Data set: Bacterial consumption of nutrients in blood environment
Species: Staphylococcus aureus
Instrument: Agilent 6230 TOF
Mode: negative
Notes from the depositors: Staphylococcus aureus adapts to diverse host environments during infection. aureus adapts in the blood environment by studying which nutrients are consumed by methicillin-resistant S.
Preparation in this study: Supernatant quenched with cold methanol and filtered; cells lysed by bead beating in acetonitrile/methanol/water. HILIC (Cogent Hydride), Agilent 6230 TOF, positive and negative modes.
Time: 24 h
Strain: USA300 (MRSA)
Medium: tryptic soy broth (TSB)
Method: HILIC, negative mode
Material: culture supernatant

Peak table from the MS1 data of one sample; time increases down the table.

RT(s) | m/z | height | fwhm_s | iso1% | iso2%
82 | 163.024 | 3.7e4 | 13 | - | -
82 | 217.049 | 3.3e4 | 7 | - | -
82 | 306.081 | 2.2e4 | 7 | - | -
82 | 733.288 | 2.2e4 | 19 | 42 | 33
82 | 245.080 | 2.1e4 | 6 | - | -
82 | 231.054 | 1.2e4 | 6 | - | -
82 | 773.284 | 1.0e4 | 10 | - | -
82 | 288.877 | 8.0e3 | 7 | - | -
82 | 844.320 | 7.8e3 | 9 | - | -
82 | 678.275 | 7.5e3 | 5 | - | -
82 | 664.256 | 7.1e3 | 10 | - | -
82 | 337.109 | 7.0e3 | 13 | - | -
82 | 297.146 | 7.0e3 | 14 | - | -
82 | 800.332 | 6.9e3 | 6 | - | -
82 | 287.118 | 5.8e3 | 6 | - | -
82 | 706.268 | 5.7e3 | 6 | - | -
83 | 715.278 | 2.0e4 | 13 | 41 | -
83 | 207.047 | 1.5e4 | 10 | - | -
83 | 406.136 | 1.4e4 | 15 | - | -
83 | 168.022 | 1.1e4 | 8 | - | -
83 | 435.149 | 1.1e4 | 13 | - | -
83 | 206.063 | 1.1e4 | 10 | - | -
83 | 430.174 | 9.2e3 | 5 | - | -
83 | 542.195 | 8.3e3 | 10 | - | -
83 | 455.133 | 8.0e3 | 7 | - | -
83 | 438.128 | 7.8e3 | 8 | - | -
83 | 566.191 | 7.5e3 | 7 | - | -
83 | 462.177 | 7.5e3 | 6 | - | -
83 | 335.100 | 6.9e3 | 10 | - | -
83 | 703.263 | 6.8e3 | 9 | - | -
83 | 546.189 | 6.6e3 | 10 | - | -
83 | 637.219 | 5.9e3 | 7 | - | -
83 | 561.194 | 5.9e3 | 4 | - | -
84 | 588.199 | 3.2e4 | 11 | - | -
84 | 297.054 | 3.1e4 | 9 | - | -
84 | 392.128 | 3.0e4 | 8 | - | -
84 | 254.078 | 2.8e4 | 14 | - | -
84 | 274.021 | 1.6e4 | 9 | - | -
84 | 485.188 | 1.3e4 | 4 | - | -
84 | 296.063 | 1.1e4 | 5 | - | -
84 | 521.182 | 1.0e4 | 10 | - | -
84 | 290.095 | 9.9e3 | 5 | - | -
84 | 382.120 | 8.1e3 | 8 | - | -
84 | 301.032 | 7.6e3 | 5 | - | -
84 | 600.228 | 6.9e3 | 9 | - | -
84 | 489.175 | 6.7e3 | 10 | - | -
84 | 616.235 | 6.1e3 | 7 | - | -
85 | 501.193 | 2.0e4 | 13 | - | -
85 | 261.068 | 1.1e4 | 5 | - | -
85 | 441.203 | 9.0e3 | 7 | - | -
85 | 345.095 | 8.3e3 | 6 | - | -
86 | 342.130 | 1.4e4 | 8 | - | -
86 | 441.115 | 6.7e3 | 9 | - | -
87 | 514.109 | 2.8e4 | 10 | - | -
88 | 383.060 | 2.8e4 | 6 | - | -
88 | 339.033 | 2.3e4 | 7 | - | -
88 | 383.117 | 2.2e4 | 15 | - | -
88 | 190.067 | 2.1e4 | 9 | - | -
88 | 571.497 | 1.5e4 | 6 | - | -
88 | 222.042 | 1.5e4 | 4 | - | -
88 | 334.113 | 9.2e3 | 5 | - | -
89 | 365.049 | 4.0e4 | 7 | - | -
89 | 281.088 | 3.4e4 | 6 | - | -
89 | 188.019 | 3.3e4 | 10 | - | -
89 | 212.033 | 3.1e4 | 7 | - | -
89 | 519.164 | 2.0e4 | 8 | - | -
89 | 190.033 | 1.8e4 | 10 | - | -
89 | 184.026 | 1.6e4 | 4 | - | -
89 | 364.136 | 1.5e4 | 8 | - | -
89 | 283.083 | 1.4e4 | 8 | - | -
89 | 303.083 | 1.3e4 | 9 | - | -
89 | 237.064 | 1.3e4 | 5 | - | -
89 | 626.172 | 1.2e4 | 12 | - | -
89 | 225.043 | 8.1e3 | 7 | - | -
89 | 508.169 | 5.6e3 | 7 | - | -
90 | 433.088 | 4.2e4 | 17 | - | -
90 | 424.161 | 2.3e4 | 5 | - | -
90 | 262.062 | 1.8e4 | 4 | - | -
90 | 234.046 | 1.8e4 | 16 | - | -
90 | 202.067 | 1.7e4 | 17 | - | -
90 | 668.239 | 1.7e4 | 4 | - | -
90 | 325.017 | 1.7e4 | 5 | - | -
90 | 429.152 | 1.4e4 | 8 | - | -
90 | 249.070 | 1.4e4 | 12 | - | -
90 | 214.030 | 1.3e4 | 7 | - | -
90 | 170.044 | 1.2e4 | 11 | - | -
90 | 245.108 | 1.0e4 | 5 | - | -
91 | 479.159 | 3.8e4 | 5 | - | -
91 | 329.013 | 1.8e4 | 6 | - | -
91 | 481.157 | 1.8e4 | 8 | - | -
91 | 385.073 | 1.3e4 | 11 | - | -
91 | 425.154 | 1.1e4 | 6 | - | -
91 | 269.111 | 1.0e4 | 5 | - | -
92 | 541.161 | 4.1e4 | 6 | - | -
92 | 590.227 | 4.1e4 | 4 | - | -
92 | 535.191 | 3.8e4 | 6 | - | -
92 | 180.982 | 3.5e4 | 13 | - | -
92 | 138.982 | 3.1e4 | 7 | - | -
92 | 132.029 | 2.7e4 | 12 | - | -
92 | 735.284 | 2.2e4 | 4 | - | -
